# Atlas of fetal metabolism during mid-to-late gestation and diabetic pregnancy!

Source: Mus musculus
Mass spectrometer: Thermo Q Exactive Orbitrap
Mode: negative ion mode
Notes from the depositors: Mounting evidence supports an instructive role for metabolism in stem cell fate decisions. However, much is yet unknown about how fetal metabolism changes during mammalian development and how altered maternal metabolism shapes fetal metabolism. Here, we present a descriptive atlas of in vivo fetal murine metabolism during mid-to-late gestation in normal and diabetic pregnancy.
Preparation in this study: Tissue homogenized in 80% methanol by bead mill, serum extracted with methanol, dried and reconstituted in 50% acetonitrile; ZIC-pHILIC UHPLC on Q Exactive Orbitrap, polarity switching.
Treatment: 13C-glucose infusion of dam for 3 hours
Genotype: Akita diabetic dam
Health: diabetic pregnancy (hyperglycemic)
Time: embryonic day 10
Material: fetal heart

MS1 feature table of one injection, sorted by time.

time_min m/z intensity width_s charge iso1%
11.07 300.9026 1.2e4 60 - -
11.07 266.0103 1.2e4 84 - -
11.07 336.9938 1.1e4 14 - -
11.07 295.0371 1.1e4 14 - -
11.07 229.0651 1.0e4 14 - -
11.07 251.0400 1.0e4 35 - -
11.13 183.0034 2.8e5 21 1 7
11.13 139.0136 2.5e5 21 1 5
11.13 235.9530 7.2e4 42 - -
11.13 183.0307 5.0e4 84 - -
11.13 134.9718 4.1e4 64 - -
11.13 312.0109 3.5e4 60 - -
11.13 118.9502 2.5e4 74 - -
11.13 171.0753 2.3e4 69 - -
11.13 305.9938 2.1e4 64 - -
11.13 205.0343 1.9e4 35 - -
11.13 310.9017 1.9e4 39 - -
11.13 189.0723 1.9e4 21 - -
11.13 171.9591 1.6e4 63 - -
11.13 156.9508 1.5e4 67 - -
11.13 95.0237 1.4e4 18 - -
11.13 371.9649 1.2e4 35 - -
11.13 414.8447 1.1e4 50 - -
11.13 248.9270 1.1e4 39 - -
11.13 346.8764 1.0e4 49 - -
11.19 188.9384 1.8e5 64 - -
11.19 139.9977 1.1e5 21 - -
11.19 94.9916 8.3e4 61 - -
11.19 304.0782 5.0e4 18 - -
11.19 194.1027 2.4e4 32 - -
11.19 224.9148 2.1e4 56 - -
11.19 150.9695 1.7e4 14 - -
11.19 152.9258 1.6e4 71 - -
11.19 326.0603 1.5e4 14 - -
11.19 216.9805 1.3e4 25 - -
11.19 223.9943 1.2e4 25 - -
11.19 354.8785 1.1e4 39 - -
11.19 209.0897 1.1e4 53 - -
11.25 250.0362 9.3e4 84 - -
11.25 204.9124 8.5e4 60 - -
11.25 290.0289 4.2e4 67 - -
11.25 268.0708 3.4e4 67 - -
11.25 272.0184 2.9e4 64 - -
11.25 238.8882 2.8e4 53 - -
11.25 117.0395 2.8e4 435 - -
11.25 206.9367 2.1e4 60 - -
11.25 215.0465 1.9e4 74 - -
11.25 168.9477 1.7e4 67 - -
11.25 152.9700 1.5e4 67 - -
11.25 184.9945 1.5e4 91 - -
11.25 203.0187 1.5e4 25 - -
11.25 377.9822 1.4e4 39 - -
11.25 240.0217 1.3e4 56 - -
11.25 286.0129 1.2e4 46 - -
11.25 75.9933 1.1e4 98 - -
11.25 334.8954 1.1e4 39 - -
11.25 174.9171 1.0e4 46 - -
11.30 222.9144 1.3e5 64 - -
11.30 206.0459 1.1e5 87 - -
11.30 182.9879 1.1e5 67 - -
11.30 228.9312 1.0e5 56 - -
11.30 74.9925 7.2e4 295 - -
11.30 206.9489 7.2e4 67 - -
11.30 183.0281 7.2e4 18 - -
11.30 244.9053 3.6e4 53 - -
11.30 158.9428 3.4e4 60 - -
11.30 132.9831 2.6e4 67 - -
11.30 256.8903 2.4e4 70 - -
11.30 162.9593 2.2e4 35 - -
11.30 238.9480 2.1e4 42 - -
11.30 172.9754 2.1e4 60 - -
11.30 189.9578 1.8e4 63 - -
11.30 174.9402 1.6e4 60 - -
11.30 136.9609 1.6e4 107 - -
11.30 284.0482 1.5e4 60 - -
11.30 392.8633 1.4e4 35 - -
11.30 376.8605 1.4e4 35 - -
11.30 198.9894 1.4e4 56 - -
11.30 316.0443 1.2e4 53 - -
11.30 166.0297 1.2e4 243 - -
11.30 329.9240 1.1e4 57 - -
11.30 187.1193 1.1e4 21 - -
11.36 140.9645 1.5e5 94 1 14
11.36 180.9572 8.9e4 67 1 15
11.36 246.9294 6.3e4 53 1 14
11.36 159.1127 3.0e4 21 - -
11.36 188.9535 2.6e4 63 - -
11.36 328.8787 2.4e4 53 - -
11.36 150.9369 2.2e4 67 - -
11.36 304.0605 1.9e4 14 - -
11.36 308.0570 1.9e4 101 - -
11.36 310.8772 1.8e4 46 - -
11.36 208.9339 1.6e4 39 - -
11.36 223.0239 1.6e4 15 - -
11.36 288.8862 1.4e4 56 - -
11.36 332.8964 1.1e4 43 - -
11.36 127.0500 1.1e4 288 - -
11.36 110.0598 1.0e4 131 - -
11.36 344.8522 1.0e4 25 - -
11.42 198.0147 7.5e4 18 - -
11.42 126.0296 3.3e4 21 - -
11.42 207.0038 2.6e4 35 - -
11.42 306.8969 2.3e4 56 - -
11.42 189.0033 2.0e4 18 - -
11.42 195.9915 1.9e4 21 - -
11.42 180.0040 1.9e4 25 - -
11.42 313.9305 1.9e4 39 - -
11.42 312.9014 1.7e4 46 - -
11.42 192.9186 1.7e4 64 - -
11.42 234.9319 1.7e4 63 - -
11.42 231.9145 1.3e4 63 - -
11.42 420.8539 1.0e4 50 - -
11.48 262.9071 2.4e4 53 - -
11.48 214.9332 2.2e4 56 - -
11.48 266.0377 1.3e4 60 - -
11.48 288.8948 1.3e4 60 - -
11.48 185.0290 1.2e4 21 - -
11.48 80.0104 1.1e4 74 - -
11.54 182.9374 9.0e4 21 - -
11.54 386.0328 1.9e4 18 - -
11.54 156.0290 1.1e4 39 - -
11.54 204.0043 1.1e4 21 - -
11.54 167.0527 1.0e4 230 - -
11.60 238.8695 2.3e5 21 - -
11.60 173.0080 7.1e4 29 - -
11.60 182.8977 6.4e4 42 - -
11.60 318.8477 5.7e4 18 - -
11.60 316.8469 4.1e4 18 - -
11.60 315.8479 3.7e4 18 - -
11.60 622.9917 3.3e4 18 - -
11.60 317.8482 2.7e4 18 - -
11.60 320.8502 2.0e4 14 - -
11.60 222.0149 1.3e4 21 - -
11.66 240.8703 3.3e5 21 - -
11.66 237.8706 2.3e5 21 - -
11.66 234.8716 2.1e5 21 - -
11.66 242.8723 1.3e5 18 - -
11.66 239.8709 1.3e5 21 - -
11.66 236.8699 1.3e5 18 - -
11.66 129.0180 1.1e5 21 - -
11.66 162.8923 1.1e5 21 - -
11.66 182.9564 1.1e5 74 - -
11.66 601.0097 6.8e4 18 1 31
11.66 160.8915 6.7e4 21 - -
11.66 159.8927 6.3e4 21 - -
11.66 156.8937 5.6e4 21 - -
11.66 210.0037 4.8e4 28 - -
11.66 585.0460 4.4e4 18 - -
11.66 164.8943 3.7e4 21 - -
11.66 312.8489 3.6e4 18 - -
11.66 161.8929 3.6e4 21 - -
11.66 582.0357 3.5e4 21 - -
11.66 158.8920 3.2e4 21 - -
11.66 184.9526 3.0e4 60 - -
11.66 314.8474 2.4e4 18 - -
11.66 289.0096 2.3e4 21 - -
11.66 262.8525 2.0e4 21 - -
11.66 241.8696 1.4e4 14 - -
11.66 259.8528 1.4e4 14 - -
11.66 113.0231 1.3e4 295 - -
11.72 163.9979 7.9e4 25 - -
11.72 183.0033 7.7e4 21 - -
11.72 127.0136 2.8e4 25 - -
11.72 114.9350 1.9e4 205 - -
11.72 222.9991 1.5e4 38 - -
11.72 224.0194 1.1e4 32 - -
11.72 180.0292 1.0e4 14 - -
11.78 338.8941 2.0e4 53 - -
11.78 398.8720 1.9e4 57 - -
11.78 354.8700 1.7e4 42 - -
11.78 356.9040 1.4e4 36 - -
11.78 491.9901 1.3e4 49 - -
11.78 321.8946 1.3e4 195 - -
11.78 380.8617 1.2e4 35 - -
11.78 95.0039 1.2e4 14 - -
11.84 156.0039 1.7e5 21 - -
11.84 336.8980 5.9e4 209 - -
11.84 182.8987 5.7e4 31 - -
11.84 182.9459 3.3e4 42 - -
11.84 112.0140 3.1e4 21 - -
11.84 233.0299 2.1e4 21 - -
11.84 390.9514 1.6e4 14 - -
11.84 184.8950 1.6e4 21 - -
11.84 392.0310 1.2e4 160 - -
11.84 189.9807 1.1e4 14 - -
11.84 376.8779 1.1e4 32 - -
11.84 184.9429 1.1e4 28 - -
11.90 298.9130 1.5e5 198 - -
11.90 323.1455 5.1e4 24 - -
11.90 272.8829 3.2e4 63 - -
11.90 185.0266 2.5e4 28 - -
11.90 260.9175 1.9e4 139 - -
11.90 470.0079 1.3e4 167 - -
11.95 183.0280 7.4e4 86 - -
11.95 182.9790 3.5e4 38 - -
11.95 179.0340 1.3e4 21 - -
11.95 141.0181 1.2e4 76 - -
11.95 203.0189 1.1e4 17 - -
11.95 196.9022 9.9e3 17 - -
12.01 223.0238 2.4e4 14 - -
